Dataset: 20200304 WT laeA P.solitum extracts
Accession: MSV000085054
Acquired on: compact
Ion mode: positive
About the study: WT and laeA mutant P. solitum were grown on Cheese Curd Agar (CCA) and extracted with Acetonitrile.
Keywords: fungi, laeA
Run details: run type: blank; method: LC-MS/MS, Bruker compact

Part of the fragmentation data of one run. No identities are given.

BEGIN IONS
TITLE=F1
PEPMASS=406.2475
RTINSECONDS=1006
112.0505 113
119.0862 483
142.0618 181
171.0614 135
195.0978 123
196.1104 999
197.1141 151
199.0928 167
232.0895 143
293.1413 495
294.1366 154
336.2503 133
390.2137 173
391.2262 181
END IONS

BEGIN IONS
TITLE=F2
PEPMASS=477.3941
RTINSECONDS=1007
112.0419 83
129.9884 266
167.1161 87
204.1809 86
205.0860 133
210.1031 86
218.1099 121
234.1236 86
295.9086 93
304.2251 121
365.2731 116
474.3378 211
475.2991 228
475.3472 999
END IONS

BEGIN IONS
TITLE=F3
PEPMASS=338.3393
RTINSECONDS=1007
95.0838 418
97.0608 256
97.1009 999
100.0759 328
107.0824 218
109.1043 305
114.0890 247
114.1045 144
138.1282 153
167.1468 184
219.1743 150
232.0974 267
296.3274 157
336.2424 146
END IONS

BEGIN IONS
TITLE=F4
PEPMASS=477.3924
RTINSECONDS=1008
129.9891 99
172.1167 197
174.1106 72
232.0894 105
251.1869 70
295.2089 76
334.2256 70
352.2303 84
365.2593 137
371.1644 105
431.2610 92
475.2722 111
475.3462 999
475.4346 127
END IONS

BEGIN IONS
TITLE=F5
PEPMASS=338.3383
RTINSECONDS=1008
95.0843 731
97.0644 479
97.1011 999
111.0821 484
114.0899 628
121.0977 288
121.1128 288
132.9841 422
135.0043 330
135.1247 711
136.1207 293
151.0009 314
152.1464 417
219.1727 747
END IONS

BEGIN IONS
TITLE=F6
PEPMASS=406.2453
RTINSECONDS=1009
98.0344 137
112.0490 181
118.0609 129
119.0855 310
135.0019 123
142.0643 129
171.0623 115
196.1120 999
197.1167 159
232.0873 108
232.1170 114
292.1290 105
293.1392 430
404.3362 112
END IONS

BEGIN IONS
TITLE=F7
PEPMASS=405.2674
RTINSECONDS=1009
112.0489 305
119.0852 514
161.0196 211
196.1084 999
197.1089 195
232.0876 246
292.1288 271
293.1301 687
293.1608 289
294.1445 191
295.1420 232
336.2711 278
390.2170 223
391.2112 193
END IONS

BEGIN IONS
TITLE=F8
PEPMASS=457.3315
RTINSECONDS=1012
118.9762 236
129.9861 564
183.1114 182
227.2062 186
256.2603 270
283.2684 165
315.1205 199
320.2540 999
321.2655 223
323.1238 231
383.1509 167
387.2433 219
455.3499 800
455.4215 227
END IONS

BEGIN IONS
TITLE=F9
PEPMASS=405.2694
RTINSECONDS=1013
111.0384 146
119.0852 299
127.0375 153
135.0036 132
142.0557 265
171.0790 142
196.1126 873
293.1353 999
331.2063 120
336.2531 178
337.2549 141
390.2346 212
403.2314 199
403.2925 172
END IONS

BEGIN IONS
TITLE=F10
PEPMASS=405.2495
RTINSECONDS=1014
112.0499 307
119.0859 452
120.0881 213
128.0618 280
155.0691 267
189.0851 368
196.1097 999
212.1211 203
232.0914 361
293.1350 746
302.1286 196
336.2523 277
357.2040 199
390.2128 226
END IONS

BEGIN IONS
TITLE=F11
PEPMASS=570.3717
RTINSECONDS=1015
118.9701 96
135.0007 104
166.1243 94
170.9659 102
284.2973 121
311.2908 96
330.1817 112
406.2790 102
408.2936 96
417.1406 97
437.2099 107
568.3848 189
568.8585 96
570.3643 999
END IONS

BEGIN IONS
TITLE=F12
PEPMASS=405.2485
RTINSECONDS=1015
112.0492 246
119.0879 473
135.0016 230
142.0586 497
171.0671 304
196.1080 897
197.1122 186
212.1111 256
232.1006 178
293.1388 999
334.1643 210
390.2236 553
403.2165 300
403.2818 270
END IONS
